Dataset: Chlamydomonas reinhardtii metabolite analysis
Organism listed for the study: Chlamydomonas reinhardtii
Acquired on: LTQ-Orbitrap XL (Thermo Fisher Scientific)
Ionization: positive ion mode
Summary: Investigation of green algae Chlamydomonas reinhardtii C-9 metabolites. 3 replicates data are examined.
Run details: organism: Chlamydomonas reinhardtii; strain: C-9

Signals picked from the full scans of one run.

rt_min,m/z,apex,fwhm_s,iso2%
7.81,182.1036,1.8e5,21,-
7.81,352.0881,8.2e4,12,-
7.81,564.1347,7.3e4,15,-
7.81,316.2229,6.6e4,33,-
7.81,486.1553,6.5e4,21,-
7.81,514.0737,4.8e4,15,-
7.81,512.0765,4.7e4,21,-
7.81,156.0192,4.3e4,12,-
7.81,216.0494,3.3e4,24,-
7.86,224.0384,1.2e5,15,-
7.86,292.0576,7.7e4,15,-
7.86,878.4343,5.5e4,15,-
7.86,810.3821,5.5e4,64,-
7.86,360.0769,5.3e4,12,-
7.86,946.4534,4.2e4,15,-
7.86,463.0420,4.1e4,15,-
7.86,284.0689,4.0e4,12,-
7.86,176.5325,4.0e4,12,-
7.86,609.2556,3.5e4,72,-
7.91,295.0661,1.0e5,24,-
7.91,598.6075,4.5e4,21,-
7.91,567.1434,4.3e4,18,-
7.96,413.1413,1.3e5,15,-
7.96,344.2542,1.1e5,27,-
7.96,158.0964,1.1e5,21,-
7.96,175.0017,5.3e4,27,-
8.01,271.1879,1.8e5,139,-
8.01,279.1702,1.3e5,21,-
8.01,257.1859,3.7e4,15,-
8.06,553.9298,9.7e4,96,-
8.06,562.3360,8.7e4,128,-
8.06,415.6990,7.7e4,88,-
8.06,571.3283,4.2e4,110,-
8.06,839.4269,3.4e4,68,-
8.12,384.1148,1.7e5,17,-
8.12,482.1582,4.6e4,24,-
8.12,283.0722,3.6e4,11,-
8.12,890.9388,3.2e4,198,-
8.16,247.0924,9.5e4,19,-
8.16,153.0343,8.9e4,15,-
8.16,153.0461,7.9e4,13,-
8.16,962.3061,6.4e4,22,-
8.16,153.0329,6.1e4,10,-
8.16,153.0498,5.9e4,13,-
8.16,761.3142,5.9e4,13,-
8.16,626.1674,5.8e4,10,-
8.16,396.6621,4.5e4,39,-
8.16,162.0583,4.1e4,26,-
8.20,194.0672,1.4e5,15,-
8.20,1234.3019,1.2e5,10,-
8.20,381.6516,8.1e4,22,-
8.20,1294.3232,4.7e4,13,-
8.20,554.2638,4.0e4,54,-
8.20,1225.3139,3.8e4,107,-
8.20,1240.2603,3.5e4,10,-
8.20,246.1893,3.2e4,30,-
8.24,153.0443,1.1e5,14,-
8.24,481.6564,1.1e5,26,-
8.24,153.0480,6.5e4,13,-
8.24,411.6866,6.1e4,38,-
8.24,474.1731,4.8e4,12,-
8.24,411.6353,3.8e4,27,-
8.28,1217.8046,1.7e5,107,-
8.28,151.0352,7.5e4,80,-
8.28,411.6952,6.4e4,25,-
8.28,1086.6481,5.6e4,20,-
8.28,1081.5540,4.3e4,74,-
8.32,844.3098,1.1e5,30,13
8.32,570.8266,9.5e4,130,-
8.32,411.4540,7.6e4,82,-
8.32,412.1540,6.6e4,24,-
8.32,831.3354,6.3e4,113,-
8.32,1221.0755,4.6e4,20,-
8.32,370.1624,4.5e4,18,-
8.32,1086.9824,4.1e4,18,-
8.35,411.6813,1.6e5,25,-
8.35,342.2385,1.1e5,27,-
8.35,383.6543,1.0e5,22,-
8.35,534.9360,5.4e4,26,-
8.35,411.7077,3.9e4,25,-
8.35,362.2108,3.3e4,20,-
8.35,411.6298,3.2e4,17,-
8.39,411.6537,1.4e5,22,-
8.39,546.3318,7.5e4,22,-
8.39,962.0121,5.7e4,20,-
8.39,411.6452,5.3e4,33,-
8.39,810.4585,3.8e4,18,-
8.39,1115.5553,3.3e4,50,-
8.39,235.0746,3.3e4,11,-
8.39,320.0963,3.3e4,12,-
8.42,152.0567,7.5e4,15,-
8.42,334.1119,6.0e4,15,-
8.42,606.8061,3.7e4,22,-
8.42,235.1911,3.1e4,41,-
8.45,570.3249,1.4e5,117,-
8.45,330.2386,1.1e5,21,-
8.45,420.6726,9.1e4,24,-
8.45,548.6034,8.3e4,74,-
8.45,1360.7596,8.1e4,138,-
8.45,191.0485,7.1e4,13,-
8.45,1080.2174,5.7e4,40,-
8.45,300.1918,4.2e4,19,-
8.45,1085.9793,3.9e4,16,-
8.45,189.9798,3.8e4,138,-
8.49,412.1772,9.9e4,25,-
8.49,812.9197,8.9e4,396,-
8.49,1219.8114,5.4e4,86,-
8.49,384.1560,4.9e4,20,-
8.49,846.3839,4.1e4,16,-
8.52,551.3514,1.3e5,88,-
8.52,846.4347,4.7e4,74,-
8.52,415.9497,3.9e4,16,-
8.56,1147.7574,1.6e5,97,-
8.56,316.2230,1.6e5,46,-
8.56,263.1423,1.4e5,24,-
8.56,294.2638,5.7e4,136,-
8.56,350.2073,4.6e4,20,-
8.56,421.1744,4.1e4,21,-
8.61,547.9351,1.4e5,84,-
8.61,1219.3094,1.1e5,103,-
8.61,220.1193,9.7e4,14,-
8.61,229.1410,5.0e4,117,-
8.61,822.9096,4.3e4,69,-
8.61,262.1106,3.3e4,17,-
8.61,417.2705,3.2e4,18,-
8.65,290.0745,4.5e4,60,-
8.65,310.1131,3.5e4,19,-
8.71,419.6829,9.2e4,23,-
8.71,282.1196,6.9e4,14,-
8.71,237.1233,6.6e4,17,-
8.75,285.0829,1.9e5,15,-
8.75,1148.7604,6.1e4,99,-
8.75,229.1546,5.1e4,24,-
8.75,252.2168,3.4e4,138,-
8.80,449.2756,1.1e5,21,-
8.80,164.0740,1.0e5,18,-
8.80,288.1917,5.8e4,42,-
8.85,1218.8079,1.8e5,110,-
8.85,320.0963,1.1e5,18,-
8.85,427.6623,9.6e4,35,-
8.85,360.2128,9.3e4,18,-
8.85,411.2032,8.4e4,82,-
8.85,336.1917,6.7e4,24,-
8.85,419.6638,5.5e4,42,-
8.85,435.1669,4.9e4,46,-
8.85,163.1329,4.6e4,55,-
8.85,906.3880,4.2e4,18,-
8.85,166.0724,4.1e4,15,-
8.85,469.3536,3.8e4,95,-
8.85,392.7394,3.2e4,57,-
8.90,415.1974,1.7e5,84,-
8.90,1227.3210,6.2e4,101,-
8.90,302.1961,5.0e4,15,-
8.90,296.1339,3.9e4,21,-
8.95,359.2286,3.8e4,24,-
9.00,375.2026,3.6e4,21,-
9.00,424.2538,3.5e4,18,-
9.00,439.2913,3.4e4,24,-
9.05,537.1688,2.0e5,15,-
9.05,270.0851,4.9e4,15,-
9.05,465.6702,3.9e4,15,-
9.05,224.0916,3.4e4,15,-
9.05,708.5407,3.3e4,55,-
9.05,401.2757,3.2e4,28,-
9.10,415.4481,2.1e5,79,-
9.10,328.2229,1.4e5,32,-
9.10,944.4554,1.1e5,17,-
9.10,877.3616,9.6e4,17,-
9.10,415.7419,4.6e4,42,-
9.10,409.6518,4.2e4,28,-
9.10,307.0438,3.2e4,16,-
9.15,1080.5519,1.0e5,168,-
9.15,413.2756,7.5e4,25,-
9.15,275.1600,7.0e4,24,-
9.15,202.0699,4.8e4,18,-
9.15,1092.4254,4.7e4,17,-
9.15,362.1856,4.4e4,13,-
9.15,838.9252,4.2e4,44,-
9.15,1227.8225,3.3e4,89,-
9.20,207.1590,5.8e4,122,-
9.20,382.6593,3.5e4,21,-
9.24,400.7369,1.2e5,35,-
9.24,617.3868,1.1e5,22,-
9.24,247.1651,1.0e5,23,-
9.24,208.1543,8.9e4,18,-
9.24,461.2539,6.9e4,20,-
9.24,412.6483,6.2e4,19,-
9.24,235.1689,4.1e4,25,-
9.24,404.6307,3.9e4,19,-
9.24,235.1917,3.8e4,51,-
9.24,847.3285,3.4e4,19,-
9.24,427.1560,3.2e4,66,-
9.27,404.6463,1.2e5,8,-
9.27,373.6528,1.2e5,8,-
9.27,235.1855,8.1e4,97,-
9.27,413.1630,7.6e4,21,-
9.27,412.7007,7.1e4,17,-
9.27,368.1273,6.9e4,221,-
9.27,295.1651,6.0e4,25,-
9.27,264.7773,5.9e4,20,-
